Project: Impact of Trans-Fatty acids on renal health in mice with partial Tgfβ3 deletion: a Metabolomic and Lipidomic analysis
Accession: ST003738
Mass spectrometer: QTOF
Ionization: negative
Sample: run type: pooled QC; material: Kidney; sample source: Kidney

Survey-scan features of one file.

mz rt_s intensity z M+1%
678.604 1100 8.9e3 1 45
1124.169 1104 7.0e3 - -
1114.144 1104 4.6e3 - -
666.604 1107 4.0e4 1 44
765.521 1108 5.9e3 1 54
656.575 1109 4.2e3 1 48
906.634 1113 3.5e4 1 52
856.686 1122 1.2e4 - -
1116.139 1127 5.1e3 - -
383.982 1130 9.7e3 - -
926.665 1133 6.0e3 - -
858.679 1134 4.5e4 - -
925.662 1136 1.1e4 - -
857.676 1137 8.9e4 - -
1198.188 1137 4.7e3 1 101
993.648 1138 4.1e3 1 57
890.639 1139 1.4e4 1 54
774.556 1141 4.1e3 1 56
692.621 1142 9.1e4 1 46
791.537 1142 1.2e4 1 49
682.591 1142 9.5e3 1 51
781.508 1142 6.4e3 1 57
760.607 1142 4.2e3 1 54
709.610 1143 7.6e3 1 45
712.646 1147 5.1e3 1 49
680.619 1150 1.1e4 1 45
846.678 1158 8.3e3 1 32
845.675 1163 1.6e4 - -
694.636 1190 8.1e4 1 43
793.552 1190 9.6e3 1 51
684.606 1190 7.5e3 1 43
711.625 1190 6.1e3 1 51
783.523 1190 5.7e3 1 53
859.691 1199 6.5e4 1 50
927.677 1202 9.6e3 1 55
180.974 1222 4.3e3 - -
100.934 1276 2.3e4 - -
194.989 1350 5.7e3 - -
118.993 1363 4.3e3 - -
342.980 1365 6.8e3 - -
392.976 1365 6.6e3 1 13
492.970 1365 4.9e3 - -
330.980 1366 8.0e4 1 7
280.983 1366 5.9e4 - -
594.963 1366 2.5e4 1 15
431.976 1366 8.2e3 - -
542.967 1366 4.7e3 - -
292.983 1367 8.1e3 - -
380.977 1368 8.8e4 1 8
530.967 1368 7.1e4 - -
544.966 1368 1.7e4 1 14
442.973 1368 6.3e3 1 12
430.974 1369 8.6e4 - -
494.969 1369 9.6e3 - -
581.966 1369 7.1e3 1 14
480.970 1370 8.0e4 1 10
650.966 1370 4.8e3 - -
230.986 1371 3.8e4 - -
531.970 1371 7.7e3 - -
281.986 1372 4.3e3 - -
600.969 1377 4.3e3 - -
168.989 1379 5.4e3 - -
645.962 1379 5.2e3 - -
580.964 1380 5.8e4 - -
630.960 1380 4.7e4 1 14
744.953 1381 4.9e4 - -
694.956 1382 4.6e4 1 15
644.959 1382 3.8e4 - -
700.962 1382 4.4e3 - -
680.957 1385 4.0e4 - -
745.955 1392 7.3e3 - -
681.960 1399 5.7e3 - -
794.949 1407 4.7e4 1 16
730.954 1422 2.9e4 - -
731.956 1460 4.8e3 - -
180.974 1478 4.5e3 - -
995.938 1514 4.6e3 - -
994.936 1534 2.1e4 - -
781.953 1539 4.3e3 - -
127.870 1560 5.7e3 - -
180.974 1562 4.7e3 - -
180.974 1588 4.7e3 - -
125.873 1615 7.7e3 - -
91.912 1640 5.5e3 - -
838.940 1644 4.2e3 - -
888.936 1731 4.5e3 - -
145.931 1733 1.0e4 - -
134.865 1797 4.0e3 - -
304.914 1800 6.5e3 - -
383.982 1808 4.9e3 - -
288.936 1890 4.0e3 - -
180.974 1906 6.7e3 - -
938.933 1906 4.0e3 - -
235.927 1927 8.6e3 - -
248.961 1934 1.3e4 - -
119.036 1935 9.4e3 - -
520.909 1936 6.1e3 - -
112.986 1938 3.0e4 - -
316.948 1938 1.1e4 - -
452.922 1938 5.5e3 1 14
